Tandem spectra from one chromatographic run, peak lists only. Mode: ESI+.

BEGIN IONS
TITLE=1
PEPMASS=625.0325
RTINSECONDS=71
622.029 999
623.032 176
540.006 104
477.989 38
558.016 36
475.993 23
END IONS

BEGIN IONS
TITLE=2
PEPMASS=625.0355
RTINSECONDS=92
622.029 999
623.032 179
540.006 104
477.989 41
558.016 34
END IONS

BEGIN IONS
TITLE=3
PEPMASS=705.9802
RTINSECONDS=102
644.011 999
705.979 767
602.020 343
645.012 120
603.026 83
685.976 83
582.008 77
637.972 55
END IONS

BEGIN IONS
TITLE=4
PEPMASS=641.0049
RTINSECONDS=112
602.023 999
603.025 368
END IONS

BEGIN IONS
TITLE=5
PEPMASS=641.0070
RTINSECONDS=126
602.018 999
622.033 327
END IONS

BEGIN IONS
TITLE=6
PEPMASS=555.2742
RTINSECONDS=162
309.182 999
307.166 391
357.202 383
375.214 258
339.193 254
182.119 218
519.255 203
310.183 171
355.184 169
231.171 167
150.093 164
373.197 162
116.072 151
229.156 132
230.137 122
210.113 118
216.121 107
321.179 105
392.188 96
198.113 85
517.220 83
232.175 82
END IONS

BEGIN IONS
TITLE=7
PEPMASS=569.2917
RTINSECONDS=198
323.196 999
371.218 260
389.234 218
353.208 209
324.202 208
196.135 147
164.106 144
245.189 123
533.270 112
230.140 99
392.198 72
212.129 72
354.207 69
210.111 67
277.195 65
86.095 64
194.119 47
186.111 47
534.266 46
335.197 41
276.147 37
372.219 35
END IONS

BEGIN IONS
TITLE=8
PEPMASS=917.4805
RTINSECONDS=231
585.324 999
454.229 408
355.162 346
226.118 270
863.452 268
586.329 240
917.484 208
899.470 201
732.358 138
864.454 134
633.287 133
833.443 113
900.476 99
603.277 72
702.347 72
455.230 71
834.436 71
356.167 62
733.351 60
634.284 59
279.134 57
261.123 52
END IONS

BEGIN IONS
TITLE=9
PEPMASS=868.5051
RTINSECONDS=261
868.506 999
END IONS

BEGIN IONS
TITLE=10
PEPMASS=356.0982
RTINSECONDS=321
196.075 999
228.104 486
214.086 194
197.079 136
229.104 128
188.071 80
202.090 74
169.052 64
242.064 54
201.078 37
END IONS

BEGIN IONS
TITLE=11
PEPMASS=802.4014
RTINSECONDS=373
556.303 999
337.274 736
557.309 224
152.071 153
538.292 147
586.313 92
802.394 90
188.093 90
338.275 86
587.323 80
766.380 66
220.039 63
140.071 60
767.382 59
604.328 58
556.180 57
640.341 54
122.061 54
478.292 53
294.076 50
170.081 49
206.100 45
END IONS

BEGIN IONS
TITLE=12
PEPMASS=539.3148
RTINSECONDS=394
483.249 999
104.106 418
146.981 265
337.275 227
484.253 155
337.205 47
105.110 44
502.333 43
176.992 42
473.192 42
439.225 40
END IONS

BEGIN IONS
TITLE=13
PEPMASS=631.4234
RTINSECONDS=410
335.191 999
353.200 788
336.194 231
354.204 160
317.178 153
318.182 45
355.205 25
371.206 25
337.186 21
END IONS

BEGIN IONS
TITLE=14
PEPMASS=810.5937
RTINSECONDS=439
184.074 999
810.596 546
146.981 438
627.529 267
751.526 190
605.551 145
752.535 119
628.540 116
86.096 84
606.559 77
373.184 57
629.550 54
164.991 54
207.998 54
753.516 48
506.353 39
751.449 38
550.496 37
291.239 36
489.157 36
808.578 35
END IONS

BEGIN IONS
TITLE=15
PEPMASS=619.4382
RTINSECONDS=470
540.006 999
477.989 372
558.017 338
619.439 249
475.992 189
393.971 189
455.988 153
415.972 134
413.977 128
541.008 90
331.953 85
351.959 65
289.942 55
353.954 51
457.982 44
329.957 39
395.967 38
559.019 36
478.988 35
373.965 31
287.949 29
291.939 29
END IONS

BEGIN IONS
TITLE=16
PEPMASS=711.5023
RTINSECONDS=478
367.246 999
306.281 551
368.252 119
313.274 50
369.254 39
END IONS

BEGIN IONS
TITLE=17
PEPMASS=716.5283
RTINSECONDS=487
306.279 999
307.283 214
577.519 162
184.075 105
313.273 61
308.293 57
578.524 45
133.086 34
575.502 33
282.280 32
503.305 23
314.277 23
END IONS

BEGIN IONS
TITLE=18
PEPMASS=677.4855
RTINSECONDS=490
677.481 999
577.518 121
184.073 71
576.515 56
578.516 43
END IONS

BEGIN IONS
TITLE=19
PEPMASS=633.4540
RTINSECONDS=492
633.457 999
353.271 51
END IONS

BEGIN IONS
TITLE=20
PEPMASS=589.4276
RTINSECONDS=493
589.432 999
558.023 167
506.360 73
586.046 73
559.020 53
END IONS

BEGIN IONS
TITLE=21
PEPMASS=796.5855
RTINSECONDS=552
184.073 999
655.569 180
146.980 178
782.562 155
185.078 117
794.590 114
162.957 90
656.564 86
723.488 84
739.467 74
577.509 67
751.524 65
783.564 60
653.540 55
86.099 52
504.351 52
654.548 50
195.005 47
736.531 45
657.573 42
627.534 39
599.512 36
END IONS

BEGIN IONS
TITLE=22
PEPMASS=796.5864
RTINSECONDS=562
184.073 999
146.982 335
655.565 318
782.561 145
656.570 127
783.567 120
723.499 94
185.077 86
627.536 85
794.597 76
752.527 73
504.351 65
751.529 64
195.001 63
653.549 63
599.501 59
577.527 58
739.463 58
186.079 53
784.579 51
605.558 50
724.497 50
END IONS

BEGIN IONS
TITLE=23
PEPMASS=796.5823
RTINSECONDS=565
184.073 999
146.981 346
782.566 258
655.565 201
656.573 157
739.465 137
504.344 115
627.531 105
783.571 98
740.480 86
751.528 78
599.505 73
653.557 71
195.005 71
162.959 70
794.600 61
723.499 60
186.080 59
605.550 58
577.520 53
735.510 53
86.097 48
END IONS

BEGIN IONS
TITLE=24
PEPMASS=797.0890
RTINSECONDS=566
184.074 999
146.981 359
782.569 270
655.568 223
194.999 183
162.956 159
577.527 140
627.530 126
723.496 122
751.517 120
783.573 110
164.992 96
599.500 90
739.476 90
794.588 78
504.346 76
653.541 76
86.098 68
752.535 59
605.550 58
656.566 58
740.472 58
END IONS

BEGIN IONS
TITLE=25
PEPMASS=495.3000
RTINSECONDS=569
495.301 999
494.568 791
495.570 347
495.214 46
END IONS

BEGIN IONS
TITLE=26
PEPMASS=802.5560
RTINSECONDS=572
184.073 999
504.345 775
506.361 340
505.349 313
478.336 257
577.518 130
524.259 122
606.553 112
605.546 98
522.250 92
86.096 82
507.356 77
578.520 76
498.231 74
496.233 72
523.253 70
146.982 69
445.276 69
125.002 68
381.994 67
625.519 58
799.556 54
END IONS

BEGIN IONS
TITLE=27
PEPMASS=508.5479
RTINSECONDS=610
508.545 999
256.260 52
506.559 32
END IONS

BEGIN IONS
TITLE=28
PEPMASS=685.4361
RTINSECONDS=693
685.439 999
383.316 42
END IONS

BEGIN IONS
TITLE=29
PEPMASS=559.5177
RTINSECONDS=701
559.518 999
559.425 75
END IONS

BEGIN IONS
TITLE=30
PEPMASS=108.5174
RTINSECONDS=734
97.009 999
72.937 561
101.949 417
106.016 383
99.947 253
END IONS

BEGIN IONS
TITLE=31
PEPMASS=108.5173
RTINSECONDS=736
99.947 999
97.009 749
101.947 694
90.950 505
72.937 483
102.955 466
END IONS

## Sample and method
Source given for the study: food metagenome
Mass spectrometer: maXis
Preparation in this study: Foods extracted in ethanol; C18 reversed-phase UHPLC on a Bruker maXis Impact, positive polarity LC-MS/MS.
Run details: extract: ethanol; dose: 10x dilution; material: food; method: C18 RP-UHPLC, positive mode, maXis Impact
Dataset: FOOD Project - Plate 1
